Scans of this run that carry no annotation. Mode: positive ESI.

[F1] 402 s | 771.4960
strong (>30%): 771.485
medium (5-30%): 767.554 557.167 483.238 440.857
weak (<5%): 232.932 361.247 683.656 322.174 596.799 762.323 768.120 225.130 307.146 413.261 686.448 626.010 670.069

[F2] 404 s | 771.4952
strong (>30%): 771.487
weak (<5%): 155.106 379.249 251.136 725.365 301.141 395.275 481.761 331.961 335.179 505.148 279.193 199.090 349.213 452.310 463.314 238.954 622.744

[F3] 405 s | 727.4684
strong (>30%): 727.461
weak (<5%): 652.623 641.352 223.096 566.098 251.149 541.227 141.054 304.894 667.919 710.510 403.182 439.276 472.256 263.132 317.193 723.578 185.074

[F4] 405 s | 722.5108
strong (>30%): 226.954 133.082 329.194 391.262 705.526 299.049 661.920 123.081 705.288 447.907 500.169 569.394 648.764 330.962 446.211 263.119 194.092 261.228

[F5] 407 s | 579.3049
strong (>30%): 301.142
medium (5-30%): 302.144 417.225 223.093 161.095 404.185 307.185 183.059 301.214 347.939 266.075 282.171 463.233 299.183 210.121 346.214 191.076 223.061

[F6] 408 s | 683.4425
strong (>30%): 226.953 306.114 636.095 660.341 508.755 475.030 531.302 590.118 679.479 209.077 392.200 397.180 472.206 134.096 341.225 343.047 474.146 487.180

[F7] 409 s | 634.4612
strong (>30%): 634.454 617.421 362.927 356.905 389.998 404.212 360.255 307.150 274.939 513.258 553.288 587.119 179.071 321.193 435.262 247.202 357.247 369.146

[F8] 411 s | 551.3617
strong (>30%): 551.356
weak (<5%): 465.244 549.312 522.067 323.112 425.216 243.120 265.086 213.042 195.102 426.085 193.045 194.092 474.875 381.302 250.127 263.118 336.112

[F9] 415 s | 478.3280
strong (>30%): 434.258 449.282 409.236 418.246 295.121 378.722 475.800 381.698 295.052 307.220 397.175 381.294 363.144 448.271 459.330 190.996 405.222
medium (5-30%): 255.119

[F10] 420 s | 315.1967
strong (>30%): 315.194
medium (5-30%): 152.081 167.068 153.085 211.090 123.040 299.255 93.072 217.193 313.247 313.122 300.914 313.323 179.143 137.132 233.893 167.091 213.097

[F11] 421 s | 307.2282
strong (>30%): 307.224 225.111
medium (5-30%): 305.209 305.154 277.212 158.108 94.064 247.140 169.130 223.094 241.187 207.096 251.035
weak (<5%): 133.098 135.127 125.098 209.132 166.978

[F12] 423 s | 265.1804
strong (>30%): 265.178 263.125
medium (5-30%): 171.142 185.101 153.098 217.194 123.041 133.027 137.097 122.065 147.119 177.061 233.075 246.114 95.098 191.009 135.114 152.070

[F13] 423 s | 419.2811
strong (>30%): 419.277
medium (5-30%): 374.311 245.113 293.131 302.957 259.156 307.265 375.097 209.043 210.164 207.013 315.798 164.097 278.186 321.172 370.877 239.121 261.150

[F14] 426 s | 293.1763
strong (>30%): 293.174
medium (5-30%): 291.193
weak (<5%): 181.049 189.034 249.199 214.013 269.064 229.009 225.048 236.166 122.999 144.148 99.049 117.066 158.970 203.177 226.957 277.215

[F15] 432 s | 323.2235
strong (>30%): 235.130 163.109
medium (5-30%): 323.220 236.133 239.123 263.159 166.095 179.106 277.215 109.101 149.134 179.144 241.194 239.084 127.087 135.085 163.150 164.112

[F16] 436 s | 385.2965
strong (>30%): 383.277 217.200 169.085 153.054
medium (5-30%): 242.090 146.121 224.063 233.096 149.095 197.095 310.328 349.306 169.168 179.146 187.148 344.176 362.973 99.080

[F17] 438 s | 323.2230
strong (>30%): 321.240 235.132 323.219
medium (5-30%): 221.112 149.093 277.215 180.115 249.145 165.090 305.204 306.208 207.101 151.070 236.138 179.105 148.090 219.174
weak (<5%): 321.156

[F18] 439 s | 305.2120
strong (>30%): 305.208
medium (5-30%): 171.050 289.137 301.929 158.962 225.080 184.830

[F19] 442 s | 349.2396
strong (>30%): 349.235
weak (<5%): 223.136 235.132 270.316 347.218 347.258 137.136 59.969 147.114 139.072 123.043 286.191 145.093 318.205 347.170 197.023 308.152 119.959

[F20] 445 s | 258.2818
strong (>30%): 258.280
medium (5-30%): 256.300 216.050 158.963 105.001 157.028 217.096 151.114 256.262
weak (<5%): 182.193 218.903 149.049 165.060 207.171 174.139 110.105 216.947 215.197

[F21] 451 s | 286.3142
strong (>30%): 286.310
medium (5-30%): 284.332
weak (<5%): 284.296 109.101 180.152 193.191 144.097 217.190 242.134 178.169 194.205 123.121 159.120 209.124 220.936 226.123 122.109 186.104

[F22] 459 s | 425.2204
strong (>30%): 425.215
medium (5-30%): 365.191
weak (<5%): 288.920 423.291 325.165 354.265 157.820 369.152 366.197 181.083 279.208 250.093 225.073 383.244 188.121 367.210 422.253 233.151

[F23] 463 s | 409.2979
strong (>30%): 409.292
medium (5-30%): 407.277
weak (<5%): 338.235 377.270 221.097 281.238 223.130 389.833 386.876 137.061 167.028 371.164 222.137 295.141 347.296 352.146 337.171 198.085

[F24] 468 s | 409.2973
strong (>30%): 409.292 407.275
medium (5-30%): 185.109 363.216 251.103 167.065 341.652 256.893 276.933 271.790 101.059 147.077 223.131 207.182 209.051 236.989 176.085 193.081

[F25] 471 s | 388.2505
strong (>30%): 388.246
medium (5-30%): 319.226 194.117 276.123 271.121 153.036 283.895 143.079 293.216 368.034 195.122 217.040 91.050 105.066
weak (<5%): 139.107 307.265 287.022 107.971

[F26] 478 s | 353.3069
strong (>30%): 353.303 351.249
medium (5-30%): 181.085 331.300 183.099 239.126 107.083 313.300 153.056 209.069 237.111 161.009 185.889 193.120 259.865 295.292 330.162 213.126

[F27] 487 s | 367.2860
strong (>30%): 365.266 346.174 265.136 156.891 213.065 157.046 266.163 223.126 231.131 301.219 173.095 234.121 325.212 138.067 139.051 179.101 304.130 155.065

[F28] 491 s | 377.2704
strong (>30%): 377.266
medium (5-30%): 375.250 375.290
weak (<5%): 356.327 299.910 196.077 127.978 163.147 373.185 274.121 277.135 349.425 163.112 369.303 307.262 115.085 122.058 158.967

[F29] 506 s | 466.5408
strong (>30%): 195.097 223.093 251.099 223.130 353.301 365.201 354.278 293.178 265.137 267.133 135.052 251.057 363.276 96.067 283.117 155.029 323.231 464.197

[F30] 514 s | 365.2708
strong (>30%): 365.267 277.178
medium (5-30%): 208.142 163.110 347.255 278.181 327.233 248.176 348.260 179.068 207.137 223.130
weak (<5%): 110.035 165.088 226.953 276.170 265.176 151.074

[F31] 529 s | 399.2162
strong (>30%): 399.211
weak (<5%): 119.088 187.080 169.081 171.071 397.235 109.063 144.978 218.080 153.053 288.292 156.144 223.135 169.000 397.296 203.058 301.086 357.718

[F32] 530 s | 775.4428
strong (>30%): 399.210
medium (5-30%): 400.213 401.212 414.899 402.211 371.173 387.225 133.078 347.250 643.456 772.857 198.992 247.062 400.915 141.015 372.162 403.197 479.293

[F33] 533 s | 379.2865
strong (>30%): 379.281
medium (5-30%): 377.260
weak (<5%): 156.141 377.226 219.894 319.213 175.963 319.376 111.003 309.250 266.114 340.365 107.967 158.961 307.286 165.089 181.080 267.119

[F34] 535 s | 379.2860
strong (>30%): 379.281
medium (5-30%): 377.263 279.157 181.083 243.938
weak (<5%): 156.144 169.078 364.309 157.143 285.123 253.088 377.216 183.116 259.025 347.163 221.150 315.819 329.067

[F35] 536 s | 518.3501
strong (>30%): 515.389 516.389 507.354 226.957 321.127 515.870 380.292 210.080
medium (5-30%): 233.114 373.228 208.137 158.964 507.854 365.268 419.300 146.101 233.090 508.382

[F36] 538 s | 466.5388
strong (>30%): 466.532
medium (5-30%): 263.166 223.130 335.221 249.145 307.152 281.140 353.140 353.235 305.240 251.124 366.228 250.149 365.226 307.219 211.056 181.083 163.106

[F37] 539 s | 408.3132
strong (>30%): 250.177 221.176
medium (5-30%): 236.162 406.289 266.172 150.088 178.121 267.178 222.181 206.154 265.144 323.219 165.108 192.131 193.081 335.229 362.300 165.088

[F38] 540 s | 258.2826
strong (>30%): 258.280
medium (5-30%): 256.258 118.975 213.187 256.301 113.133 108.087 151.007 231.095 142.017
weak (<5%): 180.085 189.157 207.039 145.069 218.141 230.980 223.131

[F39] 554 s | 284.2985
strong (>30%): 284.296
medium (5-30%): 102.091
weak (<5%): 100.076 256.772 257.321 282.278 219.168 182.088 268.294 158.155 209.196

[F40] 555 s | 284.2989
strong (>30%): 284.295
weak (<5%): 76.084 268.124 210.790 149.117 227.877 248.308 254.820 265.157 160.963 234.185 216.841 260.286 228.232 130.119 205.889 265.251 258.999

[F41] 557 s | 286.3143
strong (>30%): 286.311 284.293
weak (<5%): 268.304 132.042 268.118 204.148 192.034 282.278 102.089 105.068 261.147 202.822 255.071 208.767 247.875 284.143 241.920 161.130

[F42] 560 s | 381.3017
strong (>30%): 381.298
medium (5-30%): 379.282 179.090
weak (<5%): 299.141 226.949 243.937 321.242 174.096 229.129 351.369 341.238 361.274 109.067 235.200 281.171 366.302 264.939 301.203

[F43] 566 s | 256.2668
strong (>30%): 256.264
weak (<5%): 185.138 172.006 240.263 164.061 140.008 240.159 179.180 246.236 227.106 170.959 184.849 109.103 176.074 216.053 231.059 238.254 197.070

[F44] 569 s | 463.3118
strong (>30%): 183.063 361.178 123.941 181.082 265.102 319.192 203.109 242.289 366.238 351.280 237.140 429.782 294.181 419.223 173.095 202.177 331.263 403.349

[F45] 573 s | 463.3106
strong (>30%): 218.173 363.216 187.110 333.250 447.278 274.071 304.133 261.146 361.325 183.064 321.157 460.785 270.066 346.284 393.251 397.180 221.114 294.136

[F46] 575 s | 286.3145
strong (>30%): 286.311
medium (5-30%): 284.295
weak (<5%): 268.299 100.121 283.878 159.115 199.173 99.118 284.066 187.082 197.050 219.103 240.239 70.904 230.901 147.116 220.937 269.298

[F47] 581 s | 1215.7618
strong (>30%): 1215.751
medium (5-30%): 226.949 158.960 362.924 150.103 775.520 1148.915 242.977 524.225 1131.749 1132.707
weak (<5%): 791.811 1004.260 1165.774 207.102 242.927 1146.211 1173.664

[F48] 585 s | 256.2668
strong (>30%): 256.263
weak (<5%): 164.082 230.200 239.259 103.953 187.988 109.104 238.272 121.106 139.989 141.169 189.166 207.988 155.007 167.163 212.244 168.889 179.901

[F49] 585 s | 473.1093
strong (>30%): 471.106 473.103 172.117
medium (5-30%): 197.073 286.039 226.962 377.321 471.324 335.813 199.059 255.065 370.134 128.142 174.954 204.109 212.943 116.073 173.115

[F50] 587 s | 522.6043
strong (>30%): 522.599
medium (5-30%): 270.317 184.892
weak (<5%): 260.135 279.163 320.869 303.194 489.310 307.147 519.349 168.168 205.088 429.432 221.118 223.127 279.191 365.184 439.265

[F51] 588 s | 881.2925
strong (>30%): 471.106 473.101 172.116 472.111
medium (5-30%): 474.111 268.020 475.095 404.822 288.931 785.435 452.251 452.184 879.511 128.138 164.986 158.965 421.137 742.833

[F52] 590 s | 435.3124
strong (>30%): 265.141 223.129 435.308 179.103
medium (5-30%): 337.233 279.190 335.217 180.112 266.142 236.138 224.132 331.257 209.113 237.146 278.213 293.170 433.393 336.226

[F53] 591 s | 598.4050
strong (>30%): 598.398
medium (5-30%): 226.953 596.421 587.896 595.337
weak (<5%): 595.917 551.750 587.388 582.585 158.967 298.175 381.198 276.158 307.153 362.923 480.281 363.223 344.173

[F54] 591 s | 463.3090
strong (>30%): 463.305 242.289 169.083
medium (5-30%): 145.119 153.060 167.070 113.129 383.274 135.057 298.285 382.340 253.107 281.175 351.296 126.028 151.033 201.085 239.120

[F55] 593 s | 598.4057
strong (>30%): 598.397
medium (5-30%): 595.926 596.419 226.948 430.929 595.355
weak (<5%): 193.123 430.906 595.400 587.907 241.107 264.924 314.756 211.248 480.396 209.112 581.147 193.090

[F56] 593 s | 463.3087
strong (>30%): 463.311
medium (5-30%): 420.039 147.121 167.072 193.051 184.892 251.115 304.217 193.123 321.237 355.280 226.969 242.284 348.191 239.238 279.152 206.999 226.993

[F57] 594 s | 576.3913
strong (>30%): 576.383
medium (5-30%): 574.403 442.872 565.883 235.132 573.392
weak (<5%): 226.947 371.099 460.175 232.103 144.076 365.199 306.884 133.087 211.123 224.104 543.371 574.595

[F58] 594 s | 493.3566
strong (>30%): 335.178 223.130 323.188 491.319 224.131 285.796 453.780 294.236 363.246 235.127 391.300 393.242 243.151 270.312 186.897 236.139 225.137 221.114

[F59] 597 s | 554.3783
strong (>30%): 551.908 336.765 358.283 254.148 155.007 219.107 182.906 525.328 270.276 319.223 552.356 184.885 327.221 167.063 216.926 236.135 367.992 235.128

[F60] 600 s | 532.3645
strong (>30%): 532.357
medium (5-30%): 521.876 530.379 465.220 521.365
weak (<5%): 210.115 530.531 226.954 529.882 529.360 530.332 166.091 448.735 336.261 225.071 523.145 217.031 209.077

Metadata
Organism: Cyanobacteria
MS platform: maXis
Preparation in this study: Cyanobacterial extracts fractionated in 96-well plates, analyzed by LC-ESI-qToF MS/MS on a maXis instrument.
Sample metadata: method: LC-ESI-qToF MS/MS, maXis
Data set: Cyanobacteria
Accession: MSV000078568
